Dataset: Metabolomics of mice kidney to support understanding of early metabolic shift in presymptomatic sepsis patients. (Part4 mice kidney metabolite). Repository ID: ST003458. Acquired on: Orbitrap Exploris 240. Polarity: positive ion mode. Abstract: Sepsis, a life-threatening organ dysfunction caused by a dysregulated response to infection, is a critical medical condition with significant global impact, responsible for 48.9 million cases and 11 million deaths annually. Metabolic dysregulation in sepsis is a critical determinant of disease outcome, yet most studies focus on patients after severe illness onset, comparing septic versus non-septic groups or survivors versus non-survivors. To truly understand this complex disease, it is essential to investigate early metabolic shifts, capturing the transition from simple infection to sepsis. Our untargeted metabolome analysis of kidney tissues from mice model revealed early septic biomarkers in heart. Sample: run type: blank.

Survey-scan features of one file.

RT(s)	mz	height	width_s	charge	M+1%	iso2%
686	210.110	6.4e4	9	-	-	-
686	361.222	6.0e4	5	-	-	-
687	327.078	8.1e4	48	-	-	-
687	89.964	7.4e4	18	-	-	-
687	528.768	6.4e4	6	-	-	-
687	80.948	6.0e4	16	-	-	-
687	93.070	5.8e4	6	-	-	-
688	609.882	5.5e4	4	-	-	-
688	119.085	7.4e4	5	-	-	-
688	99.080	7.1e4	23	-	-	-
688	285.298	6.5e4	13	-	-	-
688	103.050	5.1e4	3	-	-	-
689	193.143	8.0e4	30	-	-	-
689	492.364	7.2e4	4	-	-	-
689	197.117	7.1e4	25	-	-	-
689	143.107	6.9e4	14	-	-	-
689	446.801	6.1e4	9	-	-	-
689	369.240	6.0e4	6	-	-	-
690	548.452	2.0e5	33	-	-	-
690	469.329	9.8e4	59	-	-	-
690	244.191	8.3e4	25	-	-	-
690	426.325	7.4e4	4	-	-	-
690	684.203	7.1e4	13	-	-	-
690	326.147	6.3e4	4	-	-	-
690	246.178	6.3e4	6	-	-	-
690	215.126	5.8e4	10	-	-	-
690	514.419	5.1e4	7	-	-	-
690	135.969	5.3e4	5	-	-	-
690	628.463	4.9e4	5	-	-	-
691	608.386	8.2e4	3	-	-	-
691	127.075	7.4e4	14	-	-	-
691	695.500	6.5e4	6	-	-	-
692	513.415	1.7e5	22	-	-	-
692	535.335	9.4e4	20	-	-	-
692	564.359	8.2e4	38	-	-	-
692	631.392	7.0e4	9	-	-	-
692	97.101	6.6e4	15	-	-	-
692	569.383	6.4e4	14	-	-	-
692	804.489	6.2e4	7	-	-	-
692	244.227	5.8e4	4	-	-	-
692	287.149	8.7e4	154	-	-	-
692	543.842	8.5e4	29	-	-	-
692	111.080	7.6e4	22	-	-	-
692	328.012	6.9e4	7	-	-	-
692	716.437	6.6e4	5	-	-	-
692	187.133	5.1e4	5	-	-	-
693	136.990	7.8e4	29	-	-	-
693	760.464	6.7e4	4	-	-	-
693	291.195	5.9e4	9	-	-	-
693	549.507	5.6e4	6	-	-	-
694	573.359	8.6e4	28	-	-	-
694	294.866	6.5e4	18	-	-	-
694	70.073	6.3e4	6	-	-	-
694	359.243	6.2e4	15	-	-	-
694	89.085	8.4e4	78	-	-	-
694	579.362	7.9e4	10	-	-	-
694	549.456	7.3e4	11	-	-	-
694	309.241	6.0e4	3	-	-	-
695	336.326	7.6e4	14	-	-	-
695	700.427	5.9e4	5	-	-	-
696	678.338	4.6e5	115	-	-	-
696	488.660	8.7e4	15	-	-	-
696	323.916	7.3e4	14	-	-	-
696	67.054	7.7e4	9	-	-	-
696	591.496	6.0e4	9	-	-	-
696	281.211	5.6e4	6	-	-	-
697	426.324	1.1e5	5	-	-	-
697	193.159	6.2e4	11	-	-	-
697	245.051	6.1e4	11	-	-	-
697	288.290	5.9e4	5	-	-	-
697	835.607	5.4e4	3	-	-	-
697	295.225	5.4e4	7	-	-	-
698	472.781	6.4e4	9	-	-	-
698	154.123	6.2e4	4	-	-	-
698	270.279	5.5e4	5	-	-	-
699	394.353	2.4e5	12	-	-	-
699	371.363	2.4e5	6	-	-	-
699	277.214	1.5e5	5	-	-	-
699	529.332	7.6e4	18	-	-	-
699	144.982	7.2e4	3	-	-	-
699	174.962	6.9e4	12	-	-	-
699	187.096	6.1e4	5	-	-	-
699	149.961	6.1e4	7	-	-	-
700	255.232	4.0e5	7	1	24	-
700	272.258	1.9e5	6	-	-	-
700	377.326	1.5e5	10	-	-	-
700	237.221	1.4e5	7	-	-	-
700	193.122	7.6e4	14	-	-	-
700	99.080	9.1e4	9	-	-	-
700	339.251	9.0e4	3	-	-	-
700	129.055	8.8e4	56	-	-	-
700	532.710	8.7e4	22	-	-	-
700	617.385	7.9e4	6	-	-	-
700	244.227	6.5e4	10	-	-	-
700	135.102	6.2e4	24	-	-	-
700	129.048	5.5e4	10	-	-	-
701	315.253	4.9e5	5	1	22	-
701	790.589	1.1e5	7	-	-	-
701	129.091	7.2e4	7	-	-	-
701	215.126	6.9e4	9	-	-	-
701	225.185	6.6e4	14	-	-	-
701	187.133	6.6e4	8	-	-	-
701	623.388	5.8e4	12	-	-	-
701	528.768	5.8e4	7	-	-	-
702	700.266	1.3e5	78	-	-	-
702	747.566	9.4e4	6	-	-	-
702	337.235	9.4e4	7	-	-	-
702	287.269	5.6e4	6	-	-	-
702	141.001	5.4e4	5	-	-	-
702	87.084	2.3e5	26	-	-	-
702	557.349	9.5e4	25	-	-	-
702	285.298	8.4e4	5	-	-	-
702	157.084	7.1e4	22	-	-	-
702	521.829	6.5e4	5	-	-	-
702	207.174	6.3e4	12	-	-	-
703	309.240	6.2e4	5	-	-	-
703	340.358	1.8e5	24	-	-	-
703	670.233	6.5e4	9	-	-	-
703	136.062	6.4e4	6	-	-	-
703	414.269	6.3e4	10	-	-	-
703	156.102	6.2e4	8	-	-	-
703	184.133	5.4e4	7	-	-	-
704	699.268	3.4e5	103	-	-	-
704	393.298	3.2e5	12	1	30	-
704	388.342	1.1e5	9	-	-	-
704	150.112	6.9e4	6	-	-	-
704	113.096	6.1e4	7	-	-	-
705	372.319	2.6e5	14	-	-	-
705	270.316	1.2e5	7	-	-	-
705	75.811	7.5e4	87	-	-	-
705	684.204	7.2e4	7	-	-	-
705	477.301	6.5e4	9	-	-	-
705	197.117	6.3e4	8	-	-	-
705	371.101	4.1e5	5	1	23	-
705	702.537	3.9e5	8	-	-	-
705	537.149	1.2e5	5	-	-	-
705	679.341	9.0e4	37	-	-	-
705	249.206	8.0e4	21	-	-	-
705	428.381	7.6e4	8	-	-	-
705	210.110	6.8e4	9	-	-	-
705	359.243	5.6e4	4	-	-	-
705	587.868	5.6e4	11	-	-	-
705	230.890	5.3e4	9	-	-	-
707	86.060	8.2e4	45	-	-	-
707	315.134	7.4e4	18	-	-	-
707	380.337	7.0e4	23	-	-	-
707	134.959	6.8e4	22	-	-	-
707	448.350	6.8e4	9	-	-	-
707	517.778	5.4e4	6	-	-	-
707	311.164	1.1e5	5	-	-	-
707	127.075	8.4e4	75	-	-	-
707	496.421	6.9e4	5	-	-	-
707	313.310	6.6e4	7	-	-	-
708	684.297	1.4e5	89	-	-	-
708	139.075	7.1e4	27	-	-	-
708	193.122	6.9e4	11	-	-	-
708	213.185	6.8e4	9	-	-	-
708	153.127	6.5e4	12	-	-	-
708	233.175	6.2e4	6	-	-	-
708	481.817	5.3e4	4	-	-	-
709	615.487	2.4e5	8	-	-	-
709	241.180	7.8e4	12	-	-	-
709	119.085	6.8e4	13	-	-	-
709	774.558	6.5e4	5	-	-	-
710	369.384	2.4e5	8	-	-	-
710	444.405	8.5e4	30	-	-	-
710	502.840	8.4e4	78	-	-	-
710	144.983	6.9e4	16	-	-	-
710	337.932	5.8e4	4	-	-	-
711	271.206	1.1e5	6	-	-	-
711	402.358	8.7e4	22	-	-	-
711	695.500	6.9e4	7	-	-	-
711	154.123	6.7e4	5	-	-	-
711	347.125	6.6e4	11	-	-	-
711	431.778	6.1e4	3	-	-	-
711	150.112	5.5e4	5	-	-	-
711	427.378	2.4e5	34	-	-	-
711	193.143	7.5e4	57	-	-	-
711	309.241	7.4e4	6	-	-	-
711	253.142	7.4e4	59	-	-	-
711	244.191	6.9e4	28	-	-	-
711	246.178	5.6e4	7	-	-	-
711	472.780	5.5e4	7	-	-	-
712	149.961	8.2e4	30	-	-	-
712	207.159	7.1e4	26	-	-	-
713	449.360	1.3e5	32	-	-	-
713	730.531	1.2e5	11	-	-	-
713	573.359	8.0e4	11	-	-	-
713	684.203	6.1e4	7	-	-	-
713	528.768	6.1e4	5	-	-	-
713	361.222	6.1e4	8	-	-	-
713	197.117	5.3e4	5	-	-	-
713	70.073	7.5e4	38	-	-	-
713	702.413	7.4e4	12	-	-	-
714	686.505	1.5e5	9	1	40	-
714	556.442	7.4e4	21	-	-	-
714	246.243	6.9e4	8	-	-	-
714	215.070	5.6e4	7	-	-	-
715	661.312	2.8e5	97	-	-	-
715	377.229	2.4e5	5	-	-	-
715	565.855	8.8e4	24	-	-	-
715	139.112	8.2e4	18	-	-	-
715	326.147	6.8e4	7	-	-	-
715	172.170	6.7e4	15	-	-	-
715	549.507	6.2e4	5	-	-	-
715	331.889	6.2e4	7	-	-	-
715	114.055	5.5e4	5	-	-	-
715	359.243	5.1e4	6	-	-	-
715	469.295	7.6e4	11	-	-	-
715	148.097	7.2e4	13	-	-	-
715	529.333	7.2e4	9	-	-	-
715	632.277	6.6e4	3	-	-	-
715	528.437	6.2e4	4	-	-	-
715	136.062	6.0e4	4	-	-	-
715	88.087	5.8e4	5	-	-	-
715	287.269	5.7e4	5	-	-	-
716	348.275	1.0e5	5	-	-	-
716	88.022	7.9e4	33	-	-	-
716	631.392	7.3e4	8	-	-	-
716	143.070	6.9e4	7	-	-	-
716	187.133	6.4e4	3	-	-	-
717	270.279	1.6e5	6	-	-	-
717	518.813	8.1e4	60	-	-	-
717	760.464	7.9e4	34	-	-	-
717	402.358	6.9e4	5	-	-	-
717	481.891	5.8e4	6	-	-	-
718	303.253	7.3e4	4	-	-	-
718	489.315	6.2e4	9	-	-	-
718	80.948	5.2e4	6	-	-	-
719	477.301	8.1e4	10	-	-	-
719	255.158	7.7e4	24	-	-	-
719	395.356	6.8e4	5	-	-	-
719	103.050	6.3e4	11	-	-	-
719	300.290	3.6e5	6	-	-	-
719	642.479	2.2e5	9	1	39	-
719	322.272	1.1e5	4	-	-	-
719	200.164	8.6e4	15	-	-	-
719	521.829	7.7e4	14	-	-	-
719	495.224	7.1e4	20	-	-	-
719	291.195	6.9e4	62	-	-	-
719	168.102	6.3e4	9	-	-	-
719	135.969	5.7e4	10	-	-	-
719	233.175	5.0e4	5	-	-	-
720	156.102	6.6e4	4	-	-	-
721	388.394	2.3e5	7	1	38	-
721	533.280	1.6e5	6	-	-	-
721	365.303	7.5e4	27	-	-	-
721	185.154	5.8e4	20	-	-	-
721	190.988	5.7e4	5	-	-	-
721	598.453	2.9e5	9	1	41	-
721	197.154	7.8e4	33	-	-	-
721	199.133	7.4e4	41	-	-	-
721	323.916	7.3e4	31	-	-	-
721	549.507	6.1e4	3	-	-	-
722	595.372	7.2e4	14	-	-	-
722	210.110	6.4e4	7	-	-	-
722	670.233	5.8e4	16	-	-	-
723	535.335	9.8e4	114	-	-	-
723	135.117	8.5e4	53	-	-	-
723	467.875	8.4e4	103	-	-	-
723	543.842	8.2e4	22	-	-	-
723	89.964	7.5e4	17	-	-	-
723	97.101	6.9e4	12	-	-	-
723	187.096	6.8e4	7	-	-	-
723	534.283	6.3e4	5	-	-	-
723	177.956	6.1e4	9	-	-	-
723	716.437	5.8e4	8	-	-	-
723	184.133	5.5e4	9	-	-	-
723	521.773	5.4e4	6	-	-	-
723	694.496	2.7e5	3	1	33	-
723	686.440	2.4e5	182	-	-	-
723	691.351	1.6e5	77	-	-	-
723	591.496	6.9e4	9	-	-	-
723	350.947	6.8e4	20	-	-	-
723	684.203	6.3e4	11	-	-	-
723	143.107	6.1e4	12	-	-	-
723	481.817	5.8e4	7	-	-	-
724	237.221	6.9e4	9	-	-	-
724	233.175	5.4e4	8	-	-	-
724	554.429	2.9e5	9	1	39	-
724	397.272	7.7e4	56	-	-	-
724	834.601	7.4e4	11	-	-	-
724	517.778	5.9e4	5	-	-	-
725	804.490	8.2e4	18	-	-	-
725	193.122	5.5e4	7	-	-	-
726	533.341	6.6e4	4	-	-	-
727	388.342	1.1e5	6	-	-	-
727	573.358	7.4e4	17	-	-	-
727	746.563	8.3e4	7	-	-	-
727	361.222	6.1e4	6	-	-	-
727	229.143	6.0e4	16	-	-	-
727	313.310	5.9e4	10	-	-	-
728	257.248	6.7e4	14	-	-	-
728	225.185	6.6e4	9	-	-	-
728	183.174	6.2e4	17	-	-	-
728	230.890	5.8e4	9	-	-	-
728	209.116	5.3e4	3	-	-	-
728	89.964	7.9e4	52	-	-	-
728	211.094	6.4e4	9	-	-	-
728	285.206	6.4e4	7	-	-	-
728	131.070	5.8e4	9	-	-	-
728	207.174	5.6e4	5	-	-	-
729	702.537	1.3e5	7	-	-	-
729	481.817	6.8e4	6	-	-	-
729	609.881	6.3e4	7	-	-	-
729	150.112	6.0e4	8	-	-	-
730	510.400	3.5e5	9	-	-	-
730	327.078	8.7e4	78	-	-	-
730	380.337	7.0e4	9	-	-	-
730	469.329	6.8e4	17	-	-	-
730	249.206	6.1e4	6	-	-	-
730	730.531	7.7e4	6	-	-	-
730	144.983	6.8e4	10	-	-	-
730	507.793	6.2e4	9	-	-	-
730	187.133	6.1e4	7	-	-	-
730	142.086	5.6e4	7	-	-	-
731	294.219	8.6e4	5	-	-	-
731	521.773	7.5e4	3	-	-	-
731	197.117	6.6e4	11	-	-	-
731	155.047	6.5e4	11	-	-	-
731	114.055	5.4e4	7	-	-	-
732	658.510	2.0e5	7	-	-	-
732	315.134	9.4e4	20	-	-	-
732	258.214	8.4e4	47	-	-	-
732	521.829	7.9e4	13	-	-	-
732	143.070	7.7e4	32	-	-	-
732	67.054	7.3e4	15	-	-	-
732	386.136	7.0e4	6	-	-	-
732	449.360	7.0e4	10	-	-	-
732	716.437	5.2e4	3	-	-	-
732	466.374	2.3e5	10	1	31	-
732	267.230	9.6e4	23	-	-	-
732	511.403	9.4e4	7	-	-	-
732	495.224	7.4e4	44	-	-	-
732	488.659	6.4e4	4	-	-	-
732	471.796	5.7e4	4	-	-	-
733	344.316	1.6e5	6	-	-	-
733	237.185	8.6e4	43	-	-	-
733	528.768	7.0e4	17	-	-	-
733	532.710	6.4e4	11	-	-	-
733	218.211	5.8e4	4	-	-	-
734	617.385	7.0e4	7	-	-	-
734	215.126	6.7e4	12	-	-	-
734	246.178	5.9e4	7	-	-	-
734	614.484	2.4e5	7	1	39	-
734	193.970	7.1e4	19	-	-	-
734	402.358	5.3e4	12	-	-	-
735	686.505	1.4e5	7	1	41	-
735	474.416	1.0e5	33	-	-	-
735	134.959	7.9e4	126	-	-	-
735	287.269	7.2e4	7	-	-	-
735	359.243	6.2e4	37	-	-	-
735	143.107	6.1e4	7	-	-	-
735	193.159	6.0e4	3	-	-	-
735	265.253	6.0e4	5	-	-	-
735	80.948	5.5e4	7	-	-	-
735	177.956	5.2e4	4	-	-	-
736	679.341	7.0e4	25	-	-	-
736	230.890	6.4e4	3	-	-	-
736	144.102	5.7e4	6	-	-	-
736	848.516	5.1e4	5	-	-	-
736	570.458	2.7e5	7	1	37	-
736	297.279	1.4e5	11	-	-	-
736	513.416	7.0e4	25	-	-	-
736	653.407	5.9e4	9	-	-	-
736	331.889	5.5e4	5	-	-	-
736	174.962	5.2e4	6	-	-	-
737	467.301	6.9e4	14	-	-	-
737	196.126	5.7e4	12	-	-	-
737	215.070	5.5e4	3	-	-	-
738	135.080	6.6e4	5	-	-	-
738	556.441	6.6e4	7	-	-	-
738	335.125	6.5e4	7	-	-	-
738	73.969	5.6e4	10	-	-	-
738	233.175	5.4e4	5	-	-	-
738	123.055	7.8e4	66	-	-	-
738	153.127	6.9e4	13	-	-	-
738	643.483	6.8e4	5	-	-	-
738	183.174	6.5e4	12	-	-	-
738	133.960	5.9e4	14	-	-	-
739	350.947	6.9e4	35	-	-	-
739	185.154	6.5e4	9	-	-	-
739	448.350	5.2e4	5	-	-	-
739	184.133	4.9e4	6	-	-	-
740	526.431	3.3e5	7	1	33	-
740	87.077	2.7e5	46	-	-	-
740	536.166	7.8e4	22	-	-	-
740	601.375	7.4e4	11	-	-	-
740	237.221	6.6e4	28	-	-	-
740	397.272	6.4e4	13	-	-	-
740	272.258	5.3e4	4	-	-	-
740	599.456	1.1e5	5	-	-	-
740	422.348	9.2e4	17	-	-	-
740	139.112	8.4e4	118	-	-	-
740	213.185	5.7e4	4	-	-	-
741	326.147	7.1e4	10	-	-	-
741	343.296	5.8e4	9	-	-	-
741	157.083	5.8e4	5	-	-	-
741	481.891	5.5e4	9	-	-	-
742	491.309	9.5e4	73	-	-	-
